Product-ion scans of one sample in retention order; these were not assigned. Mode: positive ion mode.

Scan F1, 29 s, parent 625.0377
393.9709 / 26, 455.9881 / 26, 475.9943 / 26, 477.9897 / 47, 540.0060 / 121, 558.0149 / 37, 622.0286 / 1000, 623.0322 / 170

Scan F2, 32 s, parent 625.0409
393.9714 / 26, 455.9871 / 23, 475.9927 / 25, 477.9888 / 48, 540.0054 / 114, 558.0169 / 35, 622.0290 / 1000, 623.0318 / 173

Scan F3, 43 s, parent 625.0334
393.9716 / 22, 455.9883 / 22, 475.9948 / 24, 477.9890 / 44, 540.0070 / 120, 558.0168 / 38, 622.0289 / 1000, 623.0313 / 183

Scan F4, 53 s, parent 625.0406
393.9710 / 27, 455.9873 / 24, 475.9944 / 26, 477.9899 / 43, 540.0072 / 120, 558.0189 / 33, 622.0289 / 1000, 623.0318 / 176

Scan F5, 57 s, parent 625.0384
393.9725 / 25, 455.9879 / 22, 475.9943 / 24, 477.9888 / 47, 540.0060 / 116, 558.0186 / 38, 622.0292 / 1000, 623.0321 / 168

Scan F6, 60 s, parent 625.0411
393.9726 / 23, 455.9876 / 22, 475.9933 / 24, 477.9894 / 37, 540.0063 / 105, 558.0178 / 35, 622.0289 / 1000, 623.0320 / 172

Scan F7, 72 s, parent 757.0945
136.0737 / 136, 644.0107 / 1000, 645.0117 / 142, 646.0221 / 35

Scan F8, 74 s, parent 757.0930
136.0729 / 183, 644.0095 / 1000, 645.0154 / 147, 646.0123 / 41

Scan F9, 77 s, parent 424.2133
84.9589 / 42, 152.0374 / 22, 170.0485 / 52, 188.0595 / 56, 198.0432 / 865, 199.0468 / 92, 216.0536 / 1000, 217.0569 / 83, 234.0653 / 376, 249.1568 / 21
265.1234 / 95, 283.1327 / 114, 301.1476 / 69, 311.1284 / 383, 312.1298 / 45, 329.1371 / 186

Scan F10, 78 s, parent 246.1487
84.9585 / 41, 113.1066 / 31, 114.0897 / 35, 133.0656 / 75, 136.0732 / 1000, 142.0705 / 185, 151.0759 / 320, 152.0372 / 97, 160.0806 / 272, 170.0487 / 154
188.0596 / 80, 206.0683 / 34

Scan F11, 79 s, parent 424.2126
84.9585 / 45, 152.0404 / 23, 170.0498 / 49, 188.0588 / 41, 189.0551 / 22, 198.0435 / 857, 199.0479 / 25, 206.0739 / 41, 216.0542 / 1000, 217.0566 / 142
218.0579 / 30, 234.0650 / 375, 235.0651 / 38, 265.1252 / 78, 283.1353 / 101, 301.1443 / 129, 302.1484 / 38, 311.1267 / 358, 312.1331 / 41, 329.1366 / 112

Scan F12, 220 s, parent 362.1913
362.1893 / 1000, 362.2484 / 242

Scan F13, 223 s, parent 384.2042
89.0603 / 128, 133.0846 / 133, 177.1123 / 54, 233.0714 / 54, 240.1147 / 38, 381.1908 / 70, 381.6940 / 56, 382.2009 / 88, 384.2041 / 1000

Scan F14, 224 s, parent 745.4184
743.4183 / 8, 745.4206 / 1000

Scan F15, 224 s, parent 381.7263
89.0603 / 596, 133.0863 / 1000, 163.0280 / 583, 177.1121 / 865, 189.0445 / 513, 240.1106 / 558, 359.1783 / 506

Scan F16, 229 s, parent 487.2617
133.0854 / 50, 349.1827 / 35, 361.1875 / 37, 393.2067 / 48, 484.2552 / 89, 484.7578 / 33, 487.2614 / 1000

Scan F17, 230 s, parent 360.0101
168.8636 / 149, 219.1374 / 144, 237.1455 / 902, 246.1465 / 388, 259.1374 / 145, 285.1804 / 223, 293.6854 / 1000, 294.1868 / 499, 294.6841 / 171, 332.2179 / 142
350.2289 / 580, 350.7254 / 327, 351.2302 / 196

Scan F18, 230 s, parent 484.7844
87.0440 / 575, 89.0606 / 1000, 133.0830 / 567

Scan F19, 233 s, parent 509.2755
133.0830 / 68, 145.0860 / 37, 349.0168 / 49, 349.1749 / 69, 393.2155 / 53, 481.2564 / 39, 506.2652 / 87, 506.7643 / 60, 509.2755 / 1000

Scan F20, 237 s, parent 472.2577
89.0615 / 38, 133.0847 / 49, 221.1353 / 46, 469.2471 / 34, 472.2552 / 1000

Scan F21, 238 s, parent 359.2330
183.1833 / 53, 198.8955 / 53, 202.1030 / 62, 228.1462 / 72, 237.1431 / 126, 278.6893 / 70, 323.2095 / 59, 332.2170 / 206, 332.7356 / 55, 341.2241 / 365
341.7202 / 144, 350.1829 / 71, 350.2286 / 387, 350.7317 / 283, 351.2292 / 86, 359.2318 / 1000

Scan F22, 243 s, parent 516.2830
177.1129 / 59, 516.2829 / 1000

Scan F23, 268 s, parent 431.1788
124.9372 / 140, 142.9480 / 6, 185.1151 / 37, 287.0632 / 127, 288.0672 / 15, 431.1782 / 1000

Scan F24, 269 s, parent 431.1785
124.9375 / 151, 185.1157 / 58, 287.0627 / 144, 288.0668 / 14, 429.1505 / 8, 431.1784 / 1000

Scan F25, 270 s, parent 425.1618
136.9316 / 47, 171.0993 / 86, 217.0629 / 64, 281.0458 / 143, 299.0579 / 185, 300.0682 / 54, 307.0604 / 49, 317.0719 / 45, 325.0732 / 80, 351.0919 / 47
425.1639 / 1000

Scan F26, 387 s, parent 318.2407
191.1744 / 20, 318.2407 / 1000

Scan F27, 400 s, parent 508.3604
196.1345 / 47, 211.0934 / 107, 287.0617 / 88, 318.2324 / 48, 318.2582 / 58, 320.2561 / 602, 321.2645 / 204, 371.1624 / 81, 508.3625 / 1000

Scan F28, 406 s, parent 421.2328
90.9768 / 59, 146.9820 / 851, 203.0502 / 71, 221.0533 / 471, 247.0683 / 48, 321.1431 / 575, 322.1485 / 53, 365.1385 / 54, 421.2333 / 1000

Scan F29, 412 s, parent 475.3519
194.1177 / 24, 196.0942 / 1000, 197.0943 / 160, 302.2538 / 81, 475.3502 / 117

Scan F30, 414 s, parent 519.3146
320.2547 / 105, 517.3769 / 100, 519.3143 / 1000

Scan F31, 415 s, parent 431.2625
158.9633 / 67, 227.1977 / 430, 228.2009 / 71, 429.3248 / 149, 431.2624 / 1000

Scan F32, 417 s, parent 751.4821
226.9521 / 9, 619.4011 / 12, 751.4819 / 1000

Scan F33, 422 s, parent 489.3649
120.9653 / 89, 128.9516 / 75, 158.9610 / 81, 171.0978 / 123, 210.1091 / 1000, 211.1136 / 70, 251.0663 / 741, 265.0841 / 161, 288.9176 / 52, 302.2455 / 100
363.1916 / 310, 381.1555 / 75, 487.3266 / 378, 489.3662 / 111

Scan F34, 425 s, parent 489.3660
210.1094 / 1000, 211.1131 / 148, 265.0826 / 21, 302.2456 / 47, 487.3244 / 21, 489.3689 / 116

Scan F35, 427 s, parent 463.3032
135.0794 / 18, 152.1058 / 24, 170.1175 / 122, 171.0606 / 22, 337.1602 / 47, 377.1931 / 26, 461.3744 / 18, 463.3029 / 1000

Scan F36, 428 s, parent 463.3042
170.1170 / 123, 337.1563 / 32, 346.2683 / 33, 463.3022 / 1000

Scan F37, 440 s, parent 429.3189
80.9465 / 31, 90.9779 / 30, 158.9622 / 75, 311.2943 / 290, 312.2976 / 61, 429.3187 / 1000

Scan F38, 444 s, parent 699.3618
158.9652 / 37, 174.9536 / 43, 205.0423 / 35, 226.9541 / 59, 644.0114 / 35, 699.3604 / 1000

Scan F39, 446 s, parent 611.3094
128.9535 / 37, 158.9659 / 35, 200.9529 / 114, 336.9339 / 39, 607.8959 / 43, 608.3809 / 34, 609.4014 / 50, 611.3076 / 1000

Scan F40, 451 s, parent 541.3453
200.9521 / 129, 541.3466 / 1000

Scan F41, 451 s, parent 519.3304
238.1402 / 24, 239.1472 / 19, 519.3308 / 1000

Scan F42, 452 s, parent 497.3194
90.9771 / 27, 128.9534 / 27, 158.9634 / 18, 198.1487 / 59, 199.1515 / 22, 494.3099 / 17, 497.3200 / 1000

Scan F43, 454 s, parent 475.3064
103.0741 / 25, 200.9510 / 37, 472.3270 / 20, 475.3054 / 1000

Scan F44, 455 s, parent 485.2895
91.0531 / 167, 93.0696 / 44, 105.0717 / 65, 111.0818 / 72, 127.0758 / 68, 128.9541 / 50, 133.0999 / 1000, 134.1033 / 152, 147.0807 / 72, 149.0962 / 322
153.0902 / 62, 226.9510 / 64, 265.0782 / 82, 453.2934 / 200

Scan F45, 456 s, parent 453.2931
80.9486 / 30, 103.0759 / 43, 128.9548 / 46, 333.1869 / 31, 453.2926 / 1000

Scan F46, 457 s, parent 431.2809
90.9747 / 95, 158.9644 / 288, 226.9491 / 99, 311.2965 / 105, 429.2661 / 102, 431.2801 / 1000

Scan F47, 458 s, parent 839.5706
158.9633 / 16, 200.9529 / 13, 226.9516 / 48, 294.9358 / 10, 362.9286 / 18, 839.5703 / 1000

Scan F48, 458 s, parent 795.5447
795.4151 / 8, 795.5444 / 1000

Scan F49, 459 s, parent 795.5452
795.5441 / 1000

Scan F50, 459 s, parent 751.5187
751.5179 / 1000

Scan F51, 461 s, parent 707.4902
707.4918 / 1000

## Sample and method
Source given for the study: Marine Sediment
Instrument: impact
This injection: extract: 50% methanol; material: marine reef sediment; method: C18 RP-UHPLC, positive mode, Bruker maXis Impact
Project: SEED Sediment Samples Dec 2018
